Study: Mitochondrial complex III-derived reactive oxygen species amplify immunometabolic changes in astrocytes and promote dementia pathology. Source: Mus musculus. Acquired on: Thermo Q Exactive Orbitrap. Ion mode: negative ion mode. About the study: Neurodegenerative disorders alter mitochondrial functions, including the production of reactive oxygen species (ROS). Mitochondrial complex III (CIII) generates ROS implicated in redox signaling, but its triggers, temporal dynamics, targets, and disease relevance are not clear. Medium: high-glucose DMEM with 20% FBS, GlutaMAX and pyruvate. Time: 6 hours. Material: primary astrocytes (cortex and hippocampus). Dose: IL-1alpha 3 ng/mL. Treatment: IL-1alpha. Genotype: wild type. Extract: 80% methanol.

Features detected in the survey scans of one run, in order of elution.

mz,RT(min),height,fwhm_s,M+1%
176.943,13.44,2.5e4,14,-
512.822,13.46,1.9e5,19,-
390.900,13.46,1.7e5,20,-
95.976,13.46,1.5e5,26,-
352.890,13.46,1.1e5,19,-
264.952,13.46,4.5e4,20,-
840.044,13.46,4.1e4,13,-
162.041,13.46,3.2e4,50,-
197.057,13.46,3.0e4,34,-
226.002,13.46,2.8e4,10,-
314.880,13.48,2.3e5,21,-
142.998,13.48,1.8e5,15,-
194.939,13.48,7.9e4,16,-
432.856,13.48,7.7e4,19,-
294.927,13.48,6.8e4,18,-
532.841,13.48,5.5e4,23,-
256.917,13.48,3.2e4,19,-
488.877,13.48,2.5e4,14,-
236.903,13.50,2.6e5,21,-
99.009,13.50,2.3e5,23,-
193.953,13.50,2.0e5,25,13
72.993,13.50,1.2e5,47,-
275.088,13.50,8.9e4,13,-
194.937,13.50,8.9e4,23,-
510.859,13.50,6.1e4,16,-
256.910,13.50,5.4e4,23,-
137.940,13.50,4.9e4,21,-
378.886,13.50,4.5e4,23,-
179.035,13.50,4.5e4,112,-
272.924,13.50,4.2e4,24,-
474.812,13.50,4.0e4,14,-
200.986,13.50,3.8e4,25,-
308.057,13.50,3.5e4,59,-
100.986,13.50,2.8e4,14,-
176.928,13.50,2.8e4,11,-
131.091,13.50,2.7e4,34,-
130.023,13.50,2.7e4,13,-
274.872,13.52,2.2e5,61,-
255.913,13.52,8.5e4,21,-
532.825,13.52,7.5e4,54,-
194.956,13.52,6.5e4,16,-
354.838,13.52,5.7e4,23,-
173.009,13.52,5.2e4,14,-
610.798,13.52,4.1e4,13,-
98.001,13.52,3.8e4,13,-
275.872,13.52,3.7e4,56,-
321.054,13.52,3.7e4,13,-
300.942,13.52,3.5e4,10,-
296.869,13.52,3.2e4,16,-
394.846,13.55,1.3e5,18,-
510.843,13.55,8.8e4,30,-
534.803,13.55,6.4e4,28,-
227.015,13.55,4.5e4,220,-
258.926,13.55,3.4e4,56,-
630.816,13.55,3.1e4,11,-
436.827,13.55,3.1e4,15,-
132.868,13.55,3.0e4,56,-
155.071,13.55,2.9e4,253,-
412.869,13.57,3.3e5,29,13
135.945,13.57,1.2e5,23,-
190.018,13.57,8.7e4,39,-
330.879,13.57,5.7e4,51,-
552.802,13.57,4.3e4,14,-
157.025,13.57,3.8e4,198,-
106.041,13.57,2.7e4,28,-
374.846,13.57,2.7e4,10,-
456.846,13.57,2.5e4,11,-
273.013,13.59,2.1e5,11,-
272.019,13.59,4.1e4,10,-
643.116,13.59,4.0e4,13,-
428.856,13.59,3.9e4,22,-
370.989,13.59,3.9e4,11,-
632.781,13.59,2.8e4,16,-
121.041,13.59,2.8e4,13,-
92.025,13.59,2.5e4,29,-
246.062,13.61,1.7e5,25,-
404.053,13.61,8.5e4,54,-
625.186,13.61,5.7e4,18,-
414.858,13.61,4.9e4,38,-
476.958,13.61,4.4e4,13,-
260.016,13.61,2.8e4,11,-
271.930,13.61,2.8e4,20,-
240.979,13.61,2.6e4,26,-
359.003,13.61,2.5e4,5,-
176.020,13.61,2.5e4,8,-
369.976,13.63,1.9e5,16,-
182.997,13.63,1.5e5,15,-
100.040,13.63,4.4e4,169,-
154.982,13.63,4.1e4,15,-
128.040,13.63,3.3e4,50,-
239.982,13.63,3.1e4,51,-
118.041,13.63,2.5e4,14,-
159.965,13.63,2.5e4,20,-
156.912,13.65,1.4e5,6,-
158.910,13.65,6.5e4,20,-
337.000,13.65,3.4e4,9,-
358.948,13.65,2.7e4,9,-
185.118,13.65,2.6e4,19,-
119.054,13.65,2.5e4,23,-
361.029,13.67,1.3e5,14,-
261.072,13.67,7.4e4,13,-
416.966,13.67,3.6e4,25,-
263.962,13.69,3.0e4,22,-
402.010,13.71,2.4e5,16,11
445.016,13.71,1.8e5,15,-
130.014,13.71,3.8e4,271,-
611.183,13.71,3.3e4,8,-
667.527,13.71,3.1e4,9,-
172.098,13.71,3.1e4,235,-
155.035,13.71,2.9e4,69,-
121.040,13.71,2.6e4,19,-
457.993,13.74,1.1e5,14,-
317.099,13.74,5.0e4,10,-
264.960,13.74,3.4e4,20,-
184.971,13.74,3.3e4,15,-
163.051,13.74,2.8e4,93,-
830.079,13.74,2.7e4,6,-
143.054,13.74,2.7e4,193,-
905.073,13.74,2.6e4,10,-
633.128,13.76,1.7e5,16,27
731.104,13.76,1.3e5,15,-
807.098,13.76,8.0e4,14,-
150.056,13.76,3.9e4,260,-
927.053,13.76,3.3e4,11,-
113.061,13.76,3.1e4,31,-
184.976,13.78,1.7e5,9,-
338.066,13.78,8.3e4,11,-
184.974,13.78,7.7e4,9,-
184.999,13.78,3.4e4,15,-
503.092,13.78,3.1e4,8,-
146.046,13.80,4.0e5,15,-
306.067,13.80,2.6e5,11,28
190.035,13.80,2.3e5,14,-
205.035,13.80,1.9e5,14,-
184.994,13.80,1.6e5,24,-
586.059,13.80,8.1e4,16,-
829.080,13.80,8.0e4,15,-
247.057,13.80,5.4e4,11,-
430.945,13.80,3.4e4,18,-
247.166,13.80,3.1e4,14,-
418.917,13.80,3.0e4,26,-
753.077,13.80,3.0e4,6,-
432.054,13.80,2.9e4,11,-
819.117,13.80,2.6e4,6,-
285.910,13.82,8.0e4,13,-
114.936,13.82,5.2e4,48,-
851.057,13.82,2.8e4,8,-
134.036,13.82,2.5e4,16,-
340.940,13.84,1.8e5,31,-
797.137,13.84,9.2e4,13,-
402.896,13.84,7.4e4,36,-
376.028,13.84,5.2e4,9,-
319.007,13.84,4.6e4,14,-
382.887,13.84,3.2e4,10,-
128.018,13.84,2.6e4,18,-
306.908,13.86,4.0e5,23,-
394.924,13.86,3.6e5,13,10
281.969,13.86,2.1e5,23,-
380.939,13.86,2.0e5,19,-
302.010,13.86,5.2e4,15,-
376.010,13.86,4.8e4,20,-
377.013,13.86,3.9e4,14,-
150.002,13.86,3.5e4,35,-
362.888,13.86,3.0e4,13,-
227.941,13.86,2.6e4,13,-
402.921,13.88,2.7e5,15,-
304.944,13.88,2.4e5,18,-
206.967,13.88,1.6e5,17,-
378.964,13.88,1.1e5,11,-
412.934,13.88,9.4e4,13,-
500.883,13.88,7.8e4,22,-
184.997,13.88,6.9e4,23,-
445.004,13.88,6.4e4,15,-
500.899,13.88,6.0e4,18,-
384.885,13.88,5.9e4,36,-
266.976,13.88,5.8e4,18,-
490.938,13.88,5.7e4,6,-
392.960,13.88,5.2e4,8,-
492.069,13.88,4.8e4,26,-
502.860,13.88,3.7e4,15,-
447.000,13.88,3.3e4,13,-
380.015,13.88,3.1e4,18,-
185.057,13.88,2.6e4,16,-
288.959,13.90,2.4e5,24,-
184.992,13.90,9.0e4,27,-
290.948,13.90,7.7e4,20,-
402.908,13.90,6.8e4,17,-
304.932,13.90,5.6e4,15,-
424.903,13.90,4.8e4,19,-
368.925,13.90,4.7e4,23,-
554.123,13.90,4.1e4,13,-
326.926,13.90,3.9e4,23,-
522.881,13.90,3.5e4,13,-
273.483,13.90,3.3e4,8,-
404.885,13.92,1.7e5,19,-
261.007,13.92,1.3e5,23,-
118.998,13.92,9.4e4,18,-
282.954,13.92,8.2e4,18,-
287.963,13.92,6.4e4,26,-
110.036,13.92,3.2e4,15,-
424.890,13.92,3.1e4,14,-
149.994,13.92,2.8e4,42,-
128.040,13.95,2.9e4,36,-
219.562,13.97,2.8e5,17,20
149.009,13.97,1.9e5,14,-
94.981,13.97,1.0e5,296,-
306.999,13.97,3.4e4,12,-
489.076,13.99,1.4e5,14,20
626.125,13.99,9.8e4,13,24
538.109,13.99,7.6e4,16,-
366.936,13.99,6.7e4,26,-
116.934,13.99,3.1e4,203,-
236.023,14.01,1.8e5,13,-
440.132,14.01,1.7e5,16,21
121.040,14.01,3.1e4,28,-
552.802,14.01,2.8e4,21,-
303.083,14.03,3.3e5,13,17
401.060,14.03,1.6e5,12,-
434.864,14.03,1.2e5,28,-
285.073,14.03,7.4e4,10,-
454.838,14.03,6.6e4,26,-
170.833,14.03,3.0e4,13,-
374.913,14.03,3.0e4,52,-
162.031,14.05,2.9e4,254,-
180.981,14.05,2.8e4,10,-
354.838,14.05,2.8e4,17,-
588.074,14.08,1.4e5,16,21
209.030,14.08,1.1e5,23,-
232.902,14.08,4.7e4,35,-
200.943,14.08,3.9e4,27,-
275.088,14.08,3.4e4,10,-
378.886,14.08,3.2e4,23,-
256.917,14.08,3.0e4,13,-
72.009,14.08,2.7e4,88,-
436.839,14.08,2.6e4,9,-
640.140,14.10,2.1e5,14,24
252.924,14.10,2.0e5,17,-
242.007,14.10,9.6e4,13,-
394.846,14.10,6.8e4,18,-
298.919,14.10,6.6e4,23,-
165.040,14.10,6.3e4,20,-
410.880,14.10,5.1e4,26,-
319.566,14.10,3.0e4,9,-
198.918,14.12,1.7e5,58,-
276.937,14.12,1.7e5,59,-
456.847,14.12,3.6e4,22,-
192.911,14.12,3.3e4,37,-
158.925,14.12,2.6e4,23,-
315.879,14.12,2.6e4,8,-
236.903,14.14,1.8e5,20,-
208.934,14.14,1.4e5,20,-
434.851,14.14,1.2e5,27,-
475.060,14.14,5.0e4,10,-
330.901,14.14,4.8e4,14,-
280.909,14.14,4.8e4,27,-
137.940,14.14,4.3e4,25,-
332.890,14.14,3.0e4,9,-
358.887,14.14,2.7e4,16,-
253.924,14.14,2.6e4,9,-
314.880,14.16,2.5e5,17,-
450.981,14.16,1.2e5,13,-
234.913,14.16,1.2e5,17,-
271.057,14.16,1.1e5,10,-
175.998,14.16,1.1e5,13,-
356.861,14.16,6.8e4,28,-
260.975,14.16,6.7e4,26,-
272.883,14.16,6.6e4,45,-
175.946,14.16,5.6e4,22,-
396.895,14.16,5.5e4,28,-
312.891,14.16,5.1e4,10,-
210.931,14.16,4.9e4,22,-
374.986,14.16,4.6e4,12,-
256.910,14.16,4.5e4,20,-
472.963,14.16,3.6e4,10,-
374.846,14.16,3.2e4,10,-
418.877,14.16,3.1e4,17,-
287.995,14.16,2.9e4,22,-
336.887,14.18,1.7e5,28,-
261.073,14.18,1.7e5,10,-
195.906,14.18,8.7e4,44,-
387.045,14.18,7.7e4,10,-
260.963,14.18,7.2e4,26,-
570.941,14.18,4.8e4,12,-
272.924,14.18,4.4e4,20,-
176.944,14.18,4.2e4,22,-
456.832,14.18,3.8e4,18,-
174.041,14.18,2.7e4,17,-
298.931,14.21,8.5e4,26,-
276.895,14.21,4.8e4,25,-
139.040,14.21,3.7e4,32,-
238.910,14.21,3.0e4,21,-
358.940,14.21,3.0e4,21,-
135.020,14.21,2.9e4,41,-
278.934,14.21,2.8e4,21,-
296.869,14.21,2.7e4,13,-
134.036,14.21,2.6e4,16,-
328.925,14.23,2.5e4,14,-
247.057,14.25,2.4e5,12,-
457.050,14.25,1.1e5,9,-
228.921,14.25,4.5e4,12,-
400.907,14.25,3.1e4,8,-
345.034,14.25,2.9e4,6,-
316.890,14.25,2.6e4,23,-
408.891,14.25,2.5e4,14,-
322.930,14.27,2.2e5,10,-
535.084,14.27,9.8e4,17,48
186.965,14.27,7.4e4,14,-
156.936,14.27,6.7e4,15,-
229.046,14.27,6.4e4,12,-
114.936,14.27,3.9e4,8,-
246.949,14.27,3.8e4,13,-
286.934,14.29,8.5e4,12,-
263.958,14.29,7.6e4,12,-
384.911,14.29,6.9e4,9,-
387.034,14.29,5.1e4,8,-
362.929,14.29,4.0e4,10,-
210.972,14.29,3.1e4,10,-
482.874,14.29,3.0e4,5,-
426.994,14.29,3.0e4,8,-
288.950,14.29,3.0e4,9,-
88.988,14.31,3.6e5,18,-
148.964,14.31,3.1e5,14,-
245.951,14.31,5.3e4,14,-
264.474,14.31,2.8e4,10,-
178.051,14.31,2.5e4,37,-
394.924,14.34,2.7e5,11,13
300.950,14.34,1.8e5,19,30
376.913,14.34,1.2e5,13,-
166.968,14.34,9.5e4,14,-
166.969,14.34,8.9e4,13,-
267.900,14.34,7.4e4,15,-
624.889,14.34,7.1e4,17,-
188.957,14.34,5.7e4,14,-
256.970,14.34,5.3e4,10,-
344.877,14.34,4.6e4,15,-
349.938,14.34,4.5e4,10,-
384.899,14.34,2.8e4,9,-
248.965,14.34,2.7e4,14,-
246.941,14.36,2.6e5,11,-
286.924,14.36,8.3e4,11,-
263.968,14.36,2.9e4,9,-
301.949,14.36,2.6e4,18,-
98.967,14.38,3.4e5,6,-
146.046,14.38,2.5e5,6,-
145.062,14.38,2.0e5,6,-
314.894,14.38,1.6e5,45,-
124.007,14.38,1.6e5,6,-
135.895,14.38,1.4e5,6,-
246.932,14.38,1.0e5,13,-
215.033,14.38,9.9e4,6,-
154.928,14.38,9.2e4,6,-
132.868,14.38,8.7e4,4,-
722.863,14.38,4.9e4,23,-
412.860,14.38,4.7e4,22,-
604.904,14.38,4.3e4,18,-
156.925,14.38,3.9e4,23,-
112.052,14.38,3.6e4,24,-
174.041,14.38,3.4e4,9,-
580.937,14.38,3.3e4,8,-
178.044,14.38,2.8e4,45,-
138.980,14.40,9.5e4,14,-
132.900,14.40,6.1e4,6,-
154.919,14.40,4.4e4,10,-
178.930,14.40,4.0e4,11,-
187.025,14.40,4.0e4,14,-
180.066,14.40,3.1e4,12,-
131.091,14.40,2.9e4,32,-
121.040,14.40,2.9e4,24,-
177.926,14.40,2.5e4,9,-
269.950,14.42,1.5e5,13,-
178.922,14.42,1.2e5,14,-
586.933,14.42,5.8e4,20,-
493.945,14.42,5.1e4,11,-
275.017,14.42,5.1e4,24,-
166.981,14.42,4.4e4,18,-
504.944,14.42,4.1e4,28,-
114.936,14.42,4.0e4,11,-
553.917,14.42,3.8e4,14,-
256.236,14.42,3.5e4,202,-
158.916,14.42,3.2e4,9,-
651.890,14.42,2.6e4,6,-
324.909,14.44,2.4e5,14,-
282.971,14.44,2.1e5,16,21
700.881,14.44,1.9e5,16,24
264.930,14.44,1.5e5,14,-
442.017,14.44,1.4e5,16,-
342.919,14.44,7.8e4,14,-
270.948,14.44,6.2e4,13,-
299.955,14.44,5.1e4,18,-
198.908,14.44,4.9e4,14,-
253.462,14.44,4.5e4,14,-
306.898,14.44,4.4e4,16,-
274.964,14.44,4.2e4,14,-
238.972,14.44,3.9e4,16,-
273.002,14.44,3.7e4,14,-
334.870,14.44,3.6e4,19,-
264.961,14.44,3.3e4,8,-
252.960,14.46,3.6e5,15,-
602.905,14.46,2.5e5,18,28
96.963,14.46,8.4e4,15,-
